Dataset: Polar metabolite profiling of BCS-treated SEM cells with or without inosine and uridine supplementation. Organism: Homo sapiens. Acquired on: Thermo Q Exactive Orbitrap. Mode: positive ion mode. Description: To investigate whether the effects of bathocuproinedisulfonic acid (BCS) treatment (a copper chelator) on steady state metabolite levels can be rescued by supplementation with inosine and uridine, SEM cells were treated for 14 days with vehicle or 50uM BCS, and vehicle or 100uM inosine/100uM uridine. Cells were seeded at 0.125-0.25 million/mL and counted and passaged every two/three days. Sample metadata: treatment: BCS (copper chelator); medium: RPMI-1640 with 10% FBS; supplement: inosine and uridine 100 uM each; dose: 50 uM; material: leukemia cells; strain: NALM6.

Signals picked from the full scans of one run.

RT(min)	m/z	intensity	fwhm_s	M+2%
4.46	548.504	1.2e5	43	-
4.46	137.071	1.1e5	31	-
4.46	84.620	1.0e5	23	-
4.48	414.235	7.0e5	13	-
4.48	413.788	4.4e5	43	-
4.48	89.995	4.2e5	20	-
4.48	414.979	3.0e5	55	-
4.48	142.050	2.9e5	31	-
4.48	144.175	2.4e5	16	-
4.48	149.064	2.2e5	39	-
4.48	537.192	1.3e5	7	-
4.48	344.228	1.2e5	13	-
4.48	725.529	9.2e4	15	-
4.48	103.751	8.5e4	44	-
4.48	353.325	7.9e4	9	-
4.48	403.119	7.8e4	5	-
4.50	256.263	9.8e4	25	-
4.50	328.110	8.0e4	23	-
4.50	152.034	7.5e4	15	-
4.52	415.037	2.2e5	46	-
4.52	266.088	1.9e5	16	-
4.52	255.043	9.8e4	10	-
4.54	108.044	1.9e5	56	-
4.54	91.054	1.6e5	96	-
4.54	310.310	1.2e5	21	-
4.54	87.399	1.1e5	18	-
4.54	336.024	9.7e4	22	-
4.54	230.066	9.2e4	15	-
4.54	780.588	9.1e4	9	-
4.54	290.268	8.4e4	10	-
4.54	220.112	7.5e4	9	-
4.56	414.042	5.9e5	69	-
4.56	396.979	3.2e5	54	-
4.56	380.964	3.0e5	40	-
4.56	119.085	2.0e5	14	-
4.56	413.023	1.4e5	48	-
4.56	420.318	8.7e4	7	-
4.58	430.001	3.8e5	41	-
4.58	132.097	3.8e5	22	-
4.58	132.062	2.0e5	23	-
4.58	247.088	9.3e4	28	-
4.58	301.089	9.0e4	8	-
4.58	254.108	7.7e4	18	-
4.60	414.229	5.9e5	9	-
4.60	679.009	9.7e4	7	-
4.62	130.086	3.3e5	30	-
4.62	535.092	3.1e5	39	-
4.62	71.939	1.7e5	7	-
4.62	180.146	1.4e5	17	-
4.62	806.569	7.5e4	6	-
4.64	415.097	9.0e5	24	-
4.64	150.058	3.1e5	8	-
4.64	414.059	2.5e5	15	-
4.64	118.080	2.3e5	25	-
4.64	443.040	1.2e5	15	-
4.64	355.005	1.1e5	8	-
4.64	150.104	1.0e5	9	-
4.64	90.219	8.6e4	40	-
4.64	305.268	8.6e4	9	-
4.65	413.943	1.5e5	7	-
4.65	182.048	1.1e5	28	-
4.65	526.022	1.1e5	5	-
4.65	304.065	8.9e4	9	-
4.67	194.085	1.4e5	17	-
4.69	431.093	4.1e5	17	-
4.69	416.100	1.8e5	15	-
4.69	138.122	1.4e5	20	-
4.69	815.633	1.1e5	20	-
4.69	126.055	1.1e5	38	-
4.69	275.076	9.7e4	13	-
4.71	118.082	6.9e5	8	-
4.71	438.060	2.5e5	13	-
4.71	228.098	2.5e5	8	-
4.71	71.939	2.3e5	6	-
4.71	260.076	1.7e5	33	-
4.71	198.087	1.3e5	11	-
4.73	231.097	9.5e5	30	-
4.73	138.116	8.9e5	22	-
4.73	301.048	7.1e5	21	-
4.73	144.982	6.2e5	74	-
4.73	188.184	3.7e5	18	-
4.73	245.076	3.2e5	14	-
4.73	173.128	3.1e5	45	-
4.73	225.087	2.9e5	18	-
4.73	193.090	2.2e5	31	-
4.73	246.069	1.8e5	30	-
4.73	242.066	1.4e5	22	-
4.73	127.050	1.1e5	20	-
4.73	537.192	1.1e5	58	-
4.73	614.483	1.1e5	10	-
4.73	120.044	9.2e4	53	-
4.73	335.105	8.5e4	13	-
4.75	219.097	9.1e5	69	-
4.75	162.076	5.7e5	17	-
4.75	186.076	3.9e5	10	-
4.75	287.087	2.9e5	24	-
4.75	534.400	2.0e5	14	-
4.75	188.092	2.0e5	8	-
4.75	459.070	1.8e5	30	-
4.75	271.038	1.8e5	8	-
4.75	184.060	1.8e5	18	-
4.75	209.092	1.5e5	40	-
4.75	190.107	1.4e5	44	-
4.75	103.039	1.3e5	40	-
4.75	420.149	1.3e5	9	-
4.75	80.049	1.2e5	16	-
4.75	628.382	1.1e5	14	-
4.75	141.123	1.1e5	8	-
4.75	227.139	1.0e5	9	-
4.75	648.379	1.0e5	5	-
4.75	188.128	7.9e4	11	-
4.77	283.038	6.1e5	35	-
4.77	560.046	3.4e5	13	-
4.77	91.107	1.9e5	13	-
4.77	394.170	1.6e5	9	-
4.77	830.905	1.5e5	84	-
4.77	361.124	1.4e5	26	-
4.77	87.399	1.3e5	11	-
4.77	136.039	1.3e5	24	-
4.77	730.536	1.3e5	14	-
4.77	214.090	1.1e5	18	-
4.77	203.055	1.1e5	15	-
4.77	797.622	1.0e5	15	-
4.77	87.093	1.0e5	18	-
4.77	253.082	9.0e4	21	-
4.79	133.099	3.0e5	33	-
4.79	219.057	1.8e5	66	-
4.79	86.099	1.7e5	7	-
4.79	296.097	1.6e5	65	-
4.79	118.077	1.5e5	10	-
4.79	517.421	1.4e5	9	-
4.79	174.057	1.4e5	12	-
4.79	124.039	1.4e5	74	-
4.79	353.324	1.3e5	54	-
4.79	118.096	1.1e5	11	-
4.79	774.633	1.0e5	13	-
4.79	347.097	8.7e4	16	-
4.79	818.930	8.3e4	11	-
4.79	787.664	7.7e4	8	-
4.81	118.090	6.1e5	15	-
4.81	132.107	4.5e5	33	-
4.81	86.099	1.9e5	13	-
4.81	200.164	1.8e5	25	-
4.81	242.175	1.6e5	73	-
4.81	129.066	1.4e5	21	-
4.81	424.362	1.3e5	10	-
4.81	84.620	1.2e5	13	-
4.81	314.146	1.2e5	97	-
4.81	388.253	1.1e5	44	-
4.81	533.387	1.0e5	18	-
4.81	224.076	1.0e5	14	-
4.81	147.080	1.0e5	65	-
4.81	162.112	9.4e4	16	-
4.83	132.098	4.2e5	18	-
4.83	146.980	2.9e5	47	-
4.83	227.102	1.6e5	60	-
4.83	350.326	1.6e5	62	-
4.83	806.567	1.3e5	8	-
4.83	101.071	1.0e5	16	-
4.83	780.587	9.3e4	31	-
4.85	118.121	3.4e5	23	-
4.85	118.052	3.3e5	18	-
4.85	112.050	2.8e5	25	-
4.85	71.939	2.6e5	24	-
4.85	156.066	2.4e5	46	-
4.85	164.092	1.8e5	30	-
4.85	198.149	1.8e5	75	-
4.85	371.315	1.5e5	36	-
4.85	159.076	1.5e5	17	-
4.85	772.618	1.3e5	52	-
4.85	90.547	1.3e5	11	-
4.85	381.170	1.1e5	38	-
4.85	719.541	1.1e5	28	-
4.85	380.337	8.7e4	9	-
4.85	315.174	7.8e4	10	-
4.87	190.050	1.9e5	70	-
4.87	86.075	1.2e5	24	-
4.87	72.050	1.1e5	53	-
4.87	203.062	1.1e5	43	-
4.87	752.513	1.0e5	24	-
4.87	362.157	1.0e5	8	-
4.88	289.072	2.2e5	17	-
4.88	251.046	1.4e5	51	-
4.88	151.056	1.3e5	20	-
4.88	815.696	1.3e5	59	-
4.88	546.030	1.1e5	14	-
4.88	194.118	1.1e5	13	-
4.88	137.071	1.0e5	17	-
4.88	163.148	8.3e4	12	-
4.90	270.315	2.7e5	59	-
4.90	736.575	1.7e5	54	-
4.90	275.069	1.4e5	18	-
4.90	155.075	1.3e5	21	-
4.90	147.092	1.3e5	98	-
4.90	445.177	1.1e5	30	-
4.90	199.144	8.9e4	7	-
4.92	118.092	4.1e5	15	-
4.92	438.378	2.1e5	165	-
4.92	158.045	1.6e5	26	-
4.92	230.175	1.6e5	65	-
